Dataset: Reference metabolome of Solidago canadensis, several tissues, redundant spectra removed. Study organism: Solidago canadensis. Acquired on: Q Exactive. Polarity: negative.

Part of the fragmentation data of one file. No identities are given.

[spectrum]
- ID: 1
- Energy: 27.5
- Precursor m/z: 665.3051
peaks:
1) 59.0126=0.783
2) 71.0127=0.639
3) 85.0285=0.257
4) 89.0234=0.277
5) 101.0235=0.351
6) 113.0236=0.349
7) 561.2929=1.000
8) 562.2950=0.142
9) 579.3033=0.649
10) 621.3141=0.214

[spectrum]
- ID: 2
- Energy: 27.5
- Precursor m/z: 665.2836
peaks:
1) 55.0177=0.059
2) 71.0127=0.058
3) 85.0284=0.066
4) 93.0336=0.196
5) 173.0453=0.387
6) 191.0559=0.058
7) 213.1496=0.085
8) 305.0885=0.486
9) 519.2457=1.000
10) 520.2493=0.147

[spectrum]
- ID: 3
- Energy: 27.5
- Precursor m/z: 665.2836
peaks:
1) 59.0127=0.034
2) 96.9592=0.033
3) 119.0493=0.027
4) 133.0289=0.357
5) 135.0445=0.143
6) 161.0239=1.000
7) 162.0273=0.050
8) 179.0346=0.100
9) 621.2929=0.588
10) 622.2966=0.113

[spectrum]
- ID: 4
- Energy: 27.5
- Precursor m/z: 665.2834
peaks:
1) 59.0127=0.032
2) 96.9593=0.023
3) 132.0213=0.022
4) 133.0288=0.381
5) 135.0445=0.141
6) 161.0239=1.000
7) 162.0273=0.055
8) 179.0347=0.081
9) 621.2929=0.652
10) 622.2961=0.127

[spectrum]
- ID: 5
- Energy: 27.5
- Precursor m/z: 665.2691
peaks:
1) 59.0127=0.219
2) 71.0127=0.306
3) 75.0076=0.121
4) 85.0285=0.270
5) 93.0337=0.116
6) 113.0236=0.283
7) 191.0559=0.316
8) 195.0658=0.133
9) 267.0725=0.258
10) 665.2697=1.000

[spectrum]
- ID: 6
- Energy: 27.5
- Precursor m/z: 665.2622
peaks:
1) 241.0144=0.236
2) 242.0219=0.142
3) 245.0093=0.205
4) 270.0175=0.461
5) 271.0249=0.280
6) 298.0124=0.292
7) 299.0201=0.408
8) 461.0736=1.000
9) 462.0770=0.103
10) 665.2618=0.432

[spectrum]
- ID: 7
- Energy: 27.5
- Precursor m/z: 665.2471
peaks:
1) 59.0127=0.033
2) 72.9920=0.224
3) 113.0236=0.039
4) 119.0495=1.000
5) 120.0529=0.041
6) 145.0290=0.049
7) 163.0397=0.603
8) 181.1233=0.091
9) 439.1259=0.132
10) 665.2470=0.533

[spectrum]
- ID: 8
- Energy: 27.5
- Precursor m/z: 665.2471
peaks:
1) 59.0127=0.051
2) 72.9920=0.194
3) 119.0495=1.000
4) 145.0289=0.049
5) 163.0397=0.603
6) 181.1231=0.118
7) 191.0556=0.042
8) 225.1133=0.194
9) 439.1248=0.107
10) 665.2468=0.680

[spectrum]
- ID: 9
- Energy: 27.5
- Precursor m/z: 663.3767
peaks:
1) 59.0127=0.348
2) 71.0127=0.243
3) 85.0286=0.054
4) 89.0235=0.183
5) 101.0236=0.120
6) 113.0238=0.069
7) 119.0342=0.056
8) 439.3231=0.215
9) 440.3279=0.034
10) 663.3770=1.000

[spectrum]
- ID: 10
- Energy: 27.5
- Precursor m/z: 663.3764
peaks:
1) 59.0126=0.045
2) 71.0127=0.045
3) 75.0076=0.142
4) 85.0284=0.171
5) 96.9593=0.042
6) 113.0236=0.125
7) 161.0239=0.054
8) 487.3440=0.111
9) 619.2880=0.047
10) 663.3763=1.000

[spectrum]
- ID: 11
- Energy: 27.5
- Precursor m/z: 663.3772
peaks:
1) 59.0126=0.619
2) 71.0127=0.465
3) 89.0234=0.515
4) 101.0235=0.249
5) 113.0236=0.179
6) 119.0342=0.217
7) 179.0558=0.180
8) 439.3226=1.000
9) 440.3262=0.156
10) 663.3766=0.684

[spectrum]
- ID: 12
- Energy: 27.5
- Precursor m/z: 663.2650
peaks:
1) 78.9579=0.649
2) 96.9687=0.368
3) 267.1008=1.000
4) 268.1045=0.058
5) 631.5291=0.021

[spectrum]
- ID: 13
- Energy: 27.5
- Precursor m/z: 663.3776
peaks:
1) 57.0335=0.035
2) 59.0127=0.065
3) 61.9873=0.040
4) 71.0127=0.072
5) 75.0077=0.145
6) 85.0285=0.170
7) 113.0237=0.144
8) 439.3218=0.046
9) 487.3444=0.075
10) 663.3770=1.000

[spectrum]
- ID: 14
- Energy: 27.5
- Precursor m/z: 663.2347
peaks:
1) 79.9563=0.025
2) 96.9592=1.000
3) 441.1408=0.020

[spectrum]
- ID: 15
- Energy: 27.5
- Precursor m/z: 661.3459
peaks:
1) 59.0127=0.357
2) 71.0127=0.460
3) 87.0078=0.563
4) 89.0234=0.323
5) 101.0234=0.269
6) 113.0236=0.340
7) 277.2178=1.000
8) 291.2336=0.183
9) 323.0989=0.424
10) 341.1097=0.893

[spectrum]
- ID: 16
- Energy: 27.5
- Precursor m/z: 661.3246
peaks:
1) 59.0126=0.268
2) 61.9872=0.026
3) 71.0127=0.020
4) 191.0709=0.132
5) 205.0868=0.103
6) 269.1035=0.042
7) 331.1921=1.000
8) 332.1956=0.106
9) 349.2029=0.078

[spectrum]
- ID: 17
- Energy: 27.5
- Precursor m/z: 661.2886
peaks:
1) 108.0208=0.243
2) 123.0444=0.107
3) 135.0445=0.033
4) 152.0109=0.500
5) 167.0345=1.000
6) 168.0378=0.039
7) 179.0347=0.033
8) 191.0714=0.035
9) 331.1921=0.241
10) 499.1255=0.033

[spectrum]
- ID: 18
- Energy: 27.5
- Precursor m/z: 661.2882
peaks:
1) 108.0208=0.238
2) 123.0444=0.108
3) 152.0110=0.525
4) 167.0345=1.000
5) 168.0380=0.035
6) 331.1922=0.172
7) 661.2964=0.021

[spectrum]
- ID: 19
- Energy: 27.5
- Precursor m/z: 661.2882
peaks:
1) 81.0335=0.042
2) 96.9591=0.733
3) 123.0444=0.327
4) 125.0237=0.052
5) 161.0241=0.059
6) 167.0345=1.000
7) 191.0348=0.237
8) 209.0454=0.079
9) 329.0885=0.163
10) 661.2861=0.151

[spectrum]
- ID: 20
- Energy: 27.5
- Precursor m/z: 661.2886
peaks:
1) 108.0208=0.271
2) 123.0444=0.104
3) 152.0109=0.584
4) 167.0345=1.000
5) 168.0379=0.037
6) 191.0709=0.021
7) 331.1922=0.177

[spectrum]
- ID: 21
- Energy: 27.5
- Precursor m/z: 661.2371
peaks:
1) 125.0238=0.095
2) 151.0759=0.301
3) 191.0560=0.052
4) 195.0661=1.000
5) 196.0696=0.051
6) 219.0664=0.169
7) 237.0771=0.067
8) 357.1200=0.290
9) 499.1836=0.164
10) 661.2359=0.097

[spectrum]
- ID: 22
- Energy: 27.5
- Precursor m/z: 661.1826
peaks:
1) 79.9563=0.029
2) 96.9591=1.000
3) 161.0239=0.050
4) 277.0034=0.021
5) 519.2249=0.030

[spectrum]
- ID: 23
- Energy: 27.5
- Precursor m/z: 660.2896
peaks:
1) 61.9872=1.000

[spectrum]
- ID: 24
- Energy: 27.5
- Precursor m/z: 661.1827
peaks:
1) 79.9563=0.023
2) 96.9591=1.000
3) 161.0239=0.043
4) 277.0034=0.020
5) 519.2245=0.032
6) 575.1831=0.020

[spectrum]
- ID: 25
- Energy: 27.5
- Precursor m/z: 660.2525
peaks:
1) 59.0126=0.088
2) 61.9872=0.171
3) 191.0556=0.093
4) 191.0713=0.175
5) 195.0661=0.085
6) 205.0868=0.114
7) 331.1922=1.000
8) 332.1958=0.105
9) 349.2029=0.249
10) 373.2026=0.050

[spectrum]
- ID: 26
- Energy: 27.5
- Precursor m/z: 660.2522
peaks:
1) 59.0127=0.102
2) 61.9872=0.252
3) 127.0757=0.094
4) 167.0346=0.093
5) 191.0712=0.157
6) 205.0868=0.148
7) 331.1922=1.000
8) 332.1960=0.122
9) 349.2029=0.400
10) 373.2022=0.112

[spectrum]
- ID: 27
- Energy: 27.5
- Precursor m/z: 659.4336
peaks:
1) 59.0127=1.000
2) 78.9579=0.084
3) 152.9954=0.052
4) 279.2336=0.028

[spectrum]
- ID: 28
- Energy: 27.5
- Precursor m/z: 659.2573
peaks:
1) 59.0127=0.272
2) 71.0127=0.209
3) 75.0077=0.223
4) 85.0285=0.263
5) 87.0078=0.068
6) 99.0078=0.070
7) 113.0236=0.247
8) 167.0346=0.073
9) 615.2675=1.000
10) 616.2711=0.206

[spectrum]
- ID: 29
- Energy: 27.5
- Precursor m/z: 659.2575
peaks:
1) 108.0208=0.549
2) 109.0289=0.117
3) 152.0109=1.000
4) 153.0186=0.065
5) 163.0396=0.063
6) 191.0560=0.059
7) 211.1338=0.055
8) 229.1444=0.071
9) 429.1048=0.096
10) 659.2571=0.924

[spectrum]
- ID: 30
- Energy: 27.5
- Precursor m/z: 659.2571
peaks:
1) 96.9592=0.068
2) 108.0208=0.443
3) 109.0292=0.090
4) 152.0110=0.856
5) 153.0187=0.065
6) 163.0397=0.054
7) 191.0561=0.095
8) 229.1448=0.164
9) 429.1048=0.074
10) 659.2570=1.000

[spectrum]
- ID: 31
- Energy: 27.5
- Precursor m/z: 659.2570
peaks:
1) 59.0127=0.251
2) 71.0127=0.200
3) 75.0076=0.202
4) 85.0284=0.222
5) 87.0077=0.058
6) 99.0078=0.072
7) 113.0236=0.242
8) 167.0346=0.097
9) 615.2673=1.000
10) 616.2703=0.167

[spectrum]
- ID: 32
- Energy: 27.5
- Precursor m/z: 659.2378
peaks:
1) 78.9580=0.172
2) 152.9954=0.096
3) 279.2344=0.050
4) 496.1754=0.045
5) 512.1705=0.146
6) 528.1653=0.059
7) 536.1734=0.052
8) 555.1910=0.123
9) 627.2095=0.049
10) 659.2380=1.000

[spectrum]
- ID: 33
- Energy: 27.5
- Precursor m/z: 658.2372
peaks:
1) 61.9872=0.193
2) 71.0491=0.087
3) 123.0808=0.291
4) 191.0711=0.142
5) 205.0869=0.137
6) 329.1765=1.000
7) 330.1803=0.086
8) 347.1872=0.296
9) 371.1871=0.193
10) 389.1978=0.083

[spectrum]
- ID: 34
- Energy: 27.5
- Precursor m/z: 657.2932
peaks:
1) 61.9872=0.074
2) 119.0495=1.000
3) 120.0528=0.048
4) 163.0396=0.703
5) 164.0428=0.042
6) 191.0710=0.047
7) 205.0869=0.037
8) 331.1923=0.349
9) 332.1955=0.037
10) 657.2905=0.048

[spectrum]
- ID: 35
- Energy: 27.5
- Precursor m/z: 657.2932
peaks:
1) 119.0495=1.000
2) 120.0527=0.040
3) 163.0396=0.733
4) 164.0430=0.037
5) 165.0553=0.053
6) 191.0714=0.030
7) 205.0869=0.023
8) 331.1922=0.264
9) 332.1960=0.030
10) 657.2933=0.062

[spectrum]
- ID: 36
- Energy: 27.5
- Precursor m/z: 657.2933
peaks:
1) 59.0127=0.040
2) 133.0289=0.337
3) 135.0446=0.150
4) 161.0240=1.000
5) 162.0274=0.045
6) 177.0548=0.027
7) 179.0347=0.138
8) 221.0455=0.040
9) 281.0672=0.031
10) 657.2934=0.836

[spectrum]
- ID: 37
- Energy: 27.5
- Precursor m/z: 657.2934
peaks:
1) 59.0126=0.124
2) 109.0286=0.068
3) 121.0287=0.066
4) 135.0445=0.063
5) 137.0602=0.315
6) 181.0503=1.000
7) 182.0536=0.048
8) 313.1816=0.091
9) 343.1040=0.376
10) 657.2932=0.063

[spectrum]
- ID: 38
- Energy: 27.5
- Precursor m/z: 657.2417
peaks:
1) 59.0126=0.225
2) 71.0127=0.213
3) 75.0077=0.213
4) 85.0284=0.218
5) 87.0077=0.074
6) 113.0235=0.225
7) 191.0558=0.120
8) 233.1551=0.080
9) 613.2513=1.000
10) 614.2551=0.191

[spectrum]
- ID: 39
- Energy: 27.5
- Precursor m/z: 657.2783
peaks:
1) 72.9920=0.206
2) 119.0495=1.000
3) 145.0289=0.046
4) 163.0396=0.738
5) 191.0559=0.118
6) 217.1445=0.196
7) 299.0204=0.113
8) 439.1255=0.173
9) 457.1361=0.219
10) 657.2784=0.621

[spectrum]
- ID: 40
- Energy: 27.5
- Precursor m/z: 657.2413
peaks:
1) 59.0126=0.188
2) 71.0127=0.189
3) 75.0076=0.208
4) 85.0285=0.167
5) 113.0236=0.166
6) 233.1548=0.097
7) 329.1768=0.139
8) 347.1871=0.083
9) 613.2514=1.000
10) 614.2545=0.155

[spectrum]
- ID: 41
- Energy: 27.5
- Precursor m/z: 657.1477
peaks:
1) 87.0077=0.230
2) 134.0367=0.623
3) 158.0368=0.402
4) 160.0161=0.604
5) 173.0602=0.321
6) 175.0396=0.761
7) 193.0504=0.652
8) 201.0399=0.309
9) 217.0506=0.280
10) 395.0989=1.000

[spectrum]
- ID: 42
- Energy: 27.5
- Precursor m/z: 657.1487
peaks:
1) 59.0127=0.755
2) 93.0337=0.392
3) 134.0367=0.810
4) 137.0238=0.431
5) 241.0511=0.646
6) 256.0747=0.463
7) 271.0984=1.000
8) 281.0314=0.417
9) 387.1095=0.410
10) 613.1573=0.515

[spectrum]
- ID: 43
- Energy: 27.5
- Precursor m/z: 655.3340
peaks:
1) 59.0126=1.000
2) 141.0163=0.734
3) 275.0634=0.038
4) 277.2176=0.021
5) 391.1997=0.021
6) 535.2773=0.050

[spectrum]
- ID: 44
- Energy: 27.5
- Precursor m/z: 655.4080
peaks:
1) 135.0445=0.999
2) 150.0681=0.288
3) 163.0760=0.089
4) 179.0346=1.000
5) 179.1070=0.068
6) 341.0885=0.243
7) 347.1870=0.091
8) 447.3491=0.079
9) 493.3545=0.211
10) 655.4067=0.609

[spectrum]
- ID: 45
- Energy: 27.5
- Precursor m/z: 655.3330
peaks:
1) 59.0127=1.000
2) 141.0164=0.736
3) 151.0031=0.020
4) 277.2187=0.029

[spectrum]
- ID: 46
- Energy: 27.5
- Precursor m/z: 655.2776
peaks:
1) 59.0126=0.136
2) 71.0126=0.025
3) 97.0285=0.055
4) 133.0288=0.287
5) 135.0444=0.152
6) 161.0239=1.000
7) 162.0271=0.042
8) 179.0346=0.123
9) 433.2603=0.134
10) 655.2770=0.728

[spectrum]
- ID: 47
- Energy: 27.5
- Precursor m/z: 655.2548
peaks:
1) 59.0126=0.347
2) 69.9020=0.220
3) 71.0128=0.282
4) 113.0238=0.306
5) 189.1280=0.238
6) 205.0863=0.228
7) 209.1180=0.371
8) 313.1818=1.000
9) 331.1921=0.778
10) 655.2465=0.374

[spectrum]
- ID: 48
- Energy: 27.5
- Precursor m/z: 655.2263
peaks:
1) 59.0127=0.291
2) 71.0127=0.226
3) 89.0234=0.176
4) 108.0208=0.496
5) 109.0287=0.401
6) 113.0235=0.160
7) 152.0110=0.883
8) 153.0188=0.513
9) 429.1046=0.159
10) 655.2226=1.000

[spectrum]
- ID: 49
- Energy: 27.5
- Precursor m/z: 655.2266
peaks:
1) 59.0127=0.195
2) 108.0208=0.481
3) 109.0290=0.122
4) 152.0110=1.000
5) 191.0558=0.093
6) 299.0202=0.106
7) 317.0312=0.109
8) 429.1045=0.174
9) 447.1154=0.102
10) 655.2260=0.891

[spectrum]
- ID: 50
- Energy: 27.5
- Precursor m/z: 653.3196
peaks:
1) 59.0127=1.000
2) 71.0128=0.072
3) 99.0078=0.055
4) 99.0442=0.396
5) 101.0236=0.081
6) 119.0340=0.053
7) 331.1922=0.078
8) 391.2135=0.196
9) 433.2255=0.055
10) 511.2560=0.308

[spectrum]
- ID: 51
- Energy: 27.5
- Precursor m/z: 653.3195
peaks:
1) 59.0126=1.000
2) 69.0334=0.103
3) 71.0127=0.188
4) 97.0285=0.787
5) 101.0235=0.082
6) 113.0236=0.085
7) 115.0393=0.143
8) 161.0450=0.157
9) 259.0828=0.093
10) 431.2447=0.216

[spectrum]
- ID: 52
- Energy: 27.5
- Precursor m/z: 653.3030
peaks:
1) 78.9579=1.000
2) 96.9687=0.041
3) 149.0004=0.040
4) 152.9953=0.102
5) 171.1023=0.029
6) 255.2332=0.120
7) 285.1267=0.037
8) 391.2261=0.034
9) 447.1350=0.050
10) 653.3007=0.519

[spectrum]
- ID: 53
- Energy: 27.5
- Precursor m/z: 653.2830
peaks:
1) 59.0126=0.339
2) 71.0127=0.167
3) 72.9920=0.196
4) 119.0494=1.000
5) 163.0395=0.586
6) 213.1494=0.068
7) 333.2078=0.105
8) 439.1255=0.167
9) 457.1359=0.167
10) 653.2827=0.323

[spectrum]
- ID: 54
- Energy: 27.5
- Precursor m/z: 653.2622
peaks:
1) 89.0387=0.022
2) 105.0337=0.035
3) 133.0289=0.086
4) 177.0190=1.000
5) 178.0224=0.047

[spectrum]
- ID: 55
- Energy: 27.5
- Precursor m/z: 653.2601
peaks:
1) 78.9580=0.399
2) 96.9687=0.328
3) 251.1059=1.000
4) 252.1091=0.056

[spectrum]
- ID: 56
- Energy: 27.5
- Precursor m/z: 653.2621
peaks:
1) 105.0339=0.036
2) 133.0289=0.081
3) 135.0445=0.062
4) 177.0190=1.000
5) 178.0224=0.048
6) 179.0348=0.055
7) 207.1024=0.058
8) 209.1184=0.062
9) 339.0733=0.045
10) 653.2540=0.149

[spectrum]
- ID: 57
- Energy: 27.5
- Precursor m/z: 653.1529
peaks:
1) 108.0208=0.036
2) 133.0288=0.406
3) 135.0445=0.133
4) 152.0109=0.072
5) 161.0239=1.000
6) 162.0273=0.044
7) 179.0346=0.090
8) 501.1065=0.037
9) 609.1627=0.398
10) 610.1666=0.068

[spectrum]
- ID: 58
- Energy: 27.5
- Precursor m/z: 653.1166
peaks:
1) 133.0288=0.027
2) 191.0558=0.047
3) 199.0398=0.051
4) 215.0354=0.023
5) 227.0348=0.025
6) 243.0299=0.033
7) 271.0253=0.360
8) 272.0286=0.027
9) 299.0202=1.000
10) 300.0241=0.100

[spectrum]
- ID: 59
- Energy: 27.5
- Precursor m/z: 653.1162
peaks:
1) 133.0288=0.023
2) 191.0558=0.090
3) 199.0398=0.044
4) 227.0347=0.029
5) 243.0300=0.032
6) 271.0252=0.340
7) 272.0285=0.027
8) 299.0201=1.000
9) 300.0242=0.085
10) 353.0887=0.028

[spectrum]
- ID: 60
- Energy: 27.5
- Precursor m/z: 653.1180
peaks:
1) 59.0126=0.808
2) 60.0160=0.051
3) 71.0127=0.107
4) 73.0283=0.097
5) 101.0235=0.120
6) 113.0236=0.048
7) 199.0399=0.061
8) 271.0253=0.420
9) 299.0202=1.000
10) 300.0244=0.095

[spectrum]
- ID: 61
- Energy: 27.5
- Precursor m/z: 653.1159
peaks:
1) 133.0287=0.029
2) 171.0446=0.025
3) 191.0559=0.071
4) 199.0399=0.062
5) 227.0347=0.030
6) 243.0300=0.046
7) 271.0254=0.447
8) 272.0290=0.036
9) 299.0203=1.000
10) 300.0243=0.093

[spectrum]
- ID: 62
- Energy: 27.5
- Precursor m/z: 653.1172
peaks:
1) 59.0126=0.035
2) 93.0336=0.029
3) 191.0561=0.054
4) 199.0400=0.067
5) 227.0353=0.033
6) 243.0300=0.040
7) 271.0254=0.445
8) 272.0291=0.031
9) 299.0204=1.000
10) 300.0240=0.082

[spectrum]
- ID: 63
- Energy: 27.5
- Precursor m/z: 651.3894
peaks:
1) 69.9392=0.098
2) 78.9580=0.852
3) 152.9952=0.594
4) 209.1181=0.284
5) 255.2334=1.000
6) 391.2255=0.228
7) 409.2376=0.128
8) 619.3636=0.672
9) 620.3682=0.125
10) 651.3892=0.273

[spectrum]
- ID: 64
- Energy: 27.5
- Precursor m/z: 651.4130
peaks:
1) 59.0126=1.000
2) 277.2178=0.228
3) 278.2206=0.020

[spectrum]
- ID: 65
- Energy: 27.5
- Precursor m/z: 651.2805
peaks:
1) 59.0126=1.000
2) 71.0127=0.114
3) 73.0283=0.095
4) 78.9579=0.070
5) 89.0234=0.049
6) 96.9686=0.047
7) 101.0235=0.116
8) 113.0236=0.056
9) 161.0450=0.044
10) 373.1873=0.149

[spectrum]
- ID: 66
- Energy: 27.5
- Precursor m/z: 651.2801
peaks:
1) 59.0126=1.000
2) 71.0127=0.071
3) 78.9579=0.042
4) 85.0285=0.038
5) 96.9687=0.038
6) 101.0235=0.048
7) 113.0237=0.038
8) 233.0948=0.042
9) 331.1771=0.052
10) 373.1874=0.120

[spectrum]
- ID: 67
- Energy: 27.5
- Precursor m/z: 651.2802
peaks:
1) 59.0126=1.000
2) 71.0127=0.146
3) 73.0283=0.151
4) 78.9579=0.041
5) 85.0284=0.051
6) 101.0234=0.171
7) 113.0234=0.069
8) 161.0450=0.084
9) 331.1771=0.072
10) 373.1874=0.093

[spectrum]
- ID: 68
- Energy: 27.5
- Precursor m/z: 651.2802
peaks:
1) 59.0127=1.000
2) 71.0127=0.113
3) 78.9580=0.047
4) 85.0284=0.056
5) 89.0233=0.040
6) 101.0235=0.088
7) 113.0235=0.046
8) 161.0448=0.053
9) 331.1771=0.146
10) 373.1874=0.250

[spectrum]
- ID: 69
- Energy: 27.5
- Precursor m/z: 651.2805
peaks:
1) 59.0127=1.000
2) 71.0127=0.096
3) 78.9580=0.104
4) 96.9687=0.085
5) 101.0235=0.066
6) 161.0453=0.048
7) 191.0560=0.047
8) 233.0953=0.075
9) 331.1770=0.118
10) 373.1877=0.189

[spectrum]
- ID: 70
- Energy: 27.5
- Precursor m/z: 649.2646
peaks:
1) 59.0126=1.000
2) 71.0127=0.247
3) 73.0284=0.337
4) 78.9579=0.180
5) 96.9687=0.127
6) 101.0235=0.289
7) 113.0236=0.117
8) 149.0966=0.389
9) 161.0451=0.104
10) 233.0949=0.192

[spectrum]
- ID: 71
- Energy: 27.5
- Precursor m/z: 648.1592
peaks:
1) 59.0127=0.251
2) 71.0128=0.310
3) 75.0077=0.276
4) 85.0285=0.225
5) 93.0336=0.111
6) 99.0079=0.101
7) 113.0237=0.246
8) 137.0239=0.151
9) 604.1686=1.000
10) 605.1719=0.161

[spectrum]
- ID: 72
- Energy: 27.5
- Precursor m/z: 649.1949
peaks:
1) 59.0127=0.779
2) 133.0288=0.513
3) 134.0368=0.484
4) 147.0448=0.549
5) 201.0401=0.358
6) 202.0272=0.312
7) 231.1029=0.316
8) 275.0934=1.000
9) 349.0934=0.264
10) 589.1740=0.287

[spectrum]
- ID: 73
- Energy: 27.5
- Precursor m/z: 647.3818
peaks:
1) 57.0334=0.025
2) 59.0127=0.025
3) 71.0127=0.038
4) 75.0077=0.177
5) 85.0284=0.182
6) 99.0079=0.024
7) 113.0236=0.147
8) 191.0559=0.024
9) 471.3488=0.131
10) 647.3815=1.000

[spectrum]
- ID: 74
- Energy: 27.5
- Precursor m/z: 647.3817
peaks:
1) 57.0334=0.028
2) 59.0126=0.036
3) 71.0128=0.062
4) 75.0076=0.178
5) 85.0285=0.179
6) 87.0076=0.028
7) 99.0077=0.027
8) 113.0236=0.131
9) 471.3505=0.076
10) 647.3817=1.000

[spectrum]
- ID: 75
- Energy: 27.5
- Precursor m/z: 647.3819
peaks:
1) 59.0127=0.046
2) 61.9872=0.049
3) 71.0128=0.036
4) 73.0283=0.012
5) 85.0285=0.025
6) 101.0233=0.028
7) 116.9276=0.021
8) 191.0556=0.013
9) 485.3295=0.048
10) 647.3817=1.000

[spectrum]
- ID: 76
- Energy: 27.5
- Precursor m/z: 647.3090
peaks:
1) 123.0444=0.687
2) 124.0477=0.024
3) 153.0552=1.000
4) 154.0586=0.037
5) 315.1093=0.180
6) 331.1922=0.131
7) 349.2027=0.025

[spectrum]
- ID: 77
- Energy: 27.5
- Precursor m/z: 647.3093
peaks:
1) 123.0444=0.609
2) 124.0477=0.021
3) 137.0237=0.045
4) 153.0552=1.000
5) 154.0586=0.044
6) 191.0715=0.020
7) 315.1093=0.164
8) 331.1922=0.196
9) 332.1960=0.026
10) 349.2026=0.021

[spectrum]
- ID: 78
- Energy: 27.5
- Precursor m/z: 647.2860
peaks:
1) 59.0127=0.166
2) 71.0128=0.164
3) 85.0283=0.082
4) 101.0233=0.094
5) 161.0238=0.138
6) 191.0553=0.090
7) 603.2925=0.116
8) 611.3091=0.871
9) 612.3109=0.127
10) 647.2847=1.000

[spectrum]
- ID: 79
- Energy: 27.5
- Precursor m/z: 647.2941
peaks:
1) 59.0127=1.000
2) 71.0127=0.682
3) 89.0234=0.386
4) 101.0235=0.349
5) 113.0236=0.449
6) 137.0238=0.505
7) 191.0560=0.746
8) 327.0882=0.357
9) 543.2825=0.518
10) 561.2930=0.372

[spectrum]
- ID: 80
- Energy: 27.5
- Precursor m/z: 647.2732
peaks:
1) 59.0126=0.048
2) 133.0288=0.361
3) 135.0444=0.148
4) 161.0239=1.000
5) 162.0274=0.052
6) 179.0347=0.095
7) 191.0559=0.048
8) 561.2727=0.023
9) 603.2823=0.569
10) 604.2856=0.118

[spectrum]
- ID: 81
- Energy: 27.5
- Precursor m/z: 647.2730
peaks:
1) 108.0208=0.023
2) 109.0287=0.668
3) 110.0321=0.021
4) 153.0188=1.000
5) 154.0222=0.038
6) 315.0731=0.028

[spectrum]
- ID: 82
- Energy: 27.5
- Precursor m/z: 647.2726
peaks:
1) 59.0126=0.043
2) 133.0288=0.352
3) 135.0445=0.153
4) 161.0239=1.000
5) 162.0273=0.065
6) 179.0346=0.088
7) 561.2715=0.024
8) 603.2821=0.571
9) 604.2852=0.109
10) 609.2565=0.075

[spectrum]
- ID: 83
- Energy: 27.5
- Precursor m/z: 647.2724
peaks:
1) 59.0126=0.034
2) 133.0288=0.353
3) 135.0445=0.193
4) 161.0239=1.000
5) 162.0273=0.059
6) 179.0345=0.114
7) 561.2715=0.031
8) 603.2822=0.637
9) 604.2861=0.136
10) 609.2557=0.114

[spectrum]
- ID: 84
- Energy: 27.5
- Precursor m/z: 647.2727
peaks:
1) 108.0208=0.023
2) 109.0287=0.621
3) 110.0321=0.027
4) 153.0188=1.000
5) 154.0222=0.048
6) 315.0732=0.034

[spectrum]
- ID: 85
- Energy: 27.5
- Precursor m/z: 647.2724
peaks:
1) 59.0126=0.024
2) 108.0207=0.024
3) 109.0286=0.651
4) 110.0319=0.021
5) 153.0188=1.000
6) 154.0222=0.037
7) 315.0731=0.037
8) 647.2710=0.036

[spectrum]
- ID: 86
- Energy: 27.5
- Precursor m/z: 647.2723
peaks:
1) 59.0126=0.024
2) 108.0208=0.027
3) 109.0287=0.656
4) 153.0188=1.000
5) 154.0222=0.036
6) 315.0730=0.032
7) 647.2717=0.032

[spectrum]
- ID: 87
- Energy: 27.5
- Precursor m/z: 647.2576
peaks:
1) 96.9591=0.091
2) 108.0208=0.429
3) 109.0290=0.086
4) 152.0110=0.984
5) 153.0184=0.060
6) 163.0396=0.060
7) 191.0558=0.091
8) 217.1446=0.194
9) 429.1048=0.114
10) 647.2574=1.000

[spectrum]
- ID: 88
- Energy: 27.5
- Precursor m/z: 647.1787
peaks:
1) 85.0285=0.059
2) 93.0336=0.206
3) 119.0495=0.570
4) 137.0238=0.131
5) 163.0396=1.000
6) 173.0452=0.186
7) 191.0559=0.607
8) 211.0765=0.114
9) 327.0882=0.095
10) 337.0937=0.367

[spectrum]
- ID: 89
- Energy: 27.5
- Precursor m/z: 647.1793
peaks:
1) 78.9580=0.287
2) 93.0336=0.227
3) 96.9687=0.219
4) 119.0495=0.288
5) 145.0289=0.160
6) 163.0397=0.248
7) 173.0453=0.179
8) 233.0951=0.409
9) 319.0829=0.203
10) 327.0881=1.000

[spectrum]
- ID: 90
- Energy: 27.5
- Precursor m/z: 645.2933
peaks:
1) 123.0444=0.733
2) 123.0806=0.040
3) 124.0477=0.024
4) 153.0552=1.000
5) 154.0585=0.039
6) 191.0713=0.024
7) 315.1092=0.093
8) 329.1764=0.217
9) 330.1799=0.028
10) 347.1871=0.078

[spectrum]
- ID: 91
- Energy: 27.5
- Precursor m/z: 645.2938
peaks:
1) 123.0444=0.702
2) 123.0806=0.040
3) 124.0478=0.020
4) 153.0552=1.000
5) 154.0586=0.046
6) 191.0714=0.026
7) 315.1094=0.096
8) 329.1765=0.232
9) 330.1799=0.035
10) 347.1871=0.085

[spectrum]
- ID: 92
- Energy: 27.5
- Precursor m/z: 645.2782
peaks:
1) 59.0126=0.118
2) 71.0127=0.084
3) 113.0236=0.089
4) 133.0288=0.287
5) 135.0445=0.143
6) 161.0239=1.000
7) 179.0345=0.082
8) 601.2853=0.406
9) 609.2564=0.597
10) 610.2601=0.094

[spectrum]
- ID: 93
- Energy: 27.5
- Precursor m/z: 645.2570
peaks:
1) 108.0208=0.029
2) 109.0287=0.712
3) 110.0321=0.020
4) 153.0189=1.000
5) 154.0222=0.033
6) 315.0732=0.038
7) 329.1770=0.022
8) 645.2550=0.054

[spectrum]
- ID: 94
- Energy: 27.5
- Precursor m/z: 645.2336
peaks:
1) 59.0126=0.061
2) 71.0128=0.047
3) 133.0288=0.278
4) 135.0445=0.128
5) 161.0239=1.000
6) 162.0274=0.049
7) 179.0346=0.070
8) 601.2684=0.047
9) 609.2562=0.625
10) 610.2602=0.112

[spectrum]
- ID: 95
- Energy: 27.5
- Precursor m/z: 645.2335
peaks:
1) 59.0126=0.057
2) 71.0127=0.050
3) 89.0234=0.053
4) 133.0288=0.283
5) 135.0445=0.273
6) 161.0239=1.000
7) 162.0273=0.045
8) 179.0346=0.155
9) 609.2563=0.806
10) 610.2598=0.146

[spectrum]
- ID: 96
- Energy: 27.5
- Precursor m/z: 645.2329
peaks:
1) 59.0126=0.664
2) 71.0127=0.304
3) 78.9579=0.146
4) 87.0077=0.142
5) 101.0235=0.192
6) 163.0759=0.337
7) 233.0951=0.138
8) 307.1192=0.276
9) 325.1298=0.321
10) 367.1403=1.000

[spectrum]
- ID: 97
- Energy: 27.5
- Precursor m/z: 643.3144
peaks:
1) 59.0127=1.000
2) 99.0443=0.318
3) 153.0189=0.501
4) 168.0424=0.297
5) 191.0562=0.098
6) 315.1973=0.090
7) 333.2083=0.152
8) 415.2502=0.850
9) 416.2549=0.135
10) 551.2680=0.046

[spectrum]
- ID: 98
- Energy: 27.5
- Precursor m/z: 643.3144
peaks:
1) 59.0126=1.000
2) 99.0442=0.592
3) 153.0189=0.475
4) 168.0424=0.283
5) 174.9923=0.095
6) 217.0028=0.117
7) 333.2069=0.189
8) 415.2502=0.976
9) 416.2525=0.106
10) 561.2430=0.156

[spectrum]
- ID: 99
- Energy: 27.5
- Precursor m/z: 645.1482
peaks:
1) 59.0127=0.324
2) 143.0497=0.295
3) 201.0404=0.553
4) 226.0636=0.185
5) 241.0872=0.156
6) 251.0718=0.213
7) 261.0621=1.000
8) 280.0746=0.186
9) 295.0984=0.179
10) 357.0990=0.211

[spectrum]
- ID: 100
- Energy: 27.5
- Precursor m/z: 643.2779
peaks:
1) 108.0208=0.261
2) 123.0444=0.110
3) 152.0109=0.545
4) 167.0345=1.000
5) 168.0378=0.032
6) 189.1283=0.028
7) 205.0868=0.020
8) 313.1817=0.183
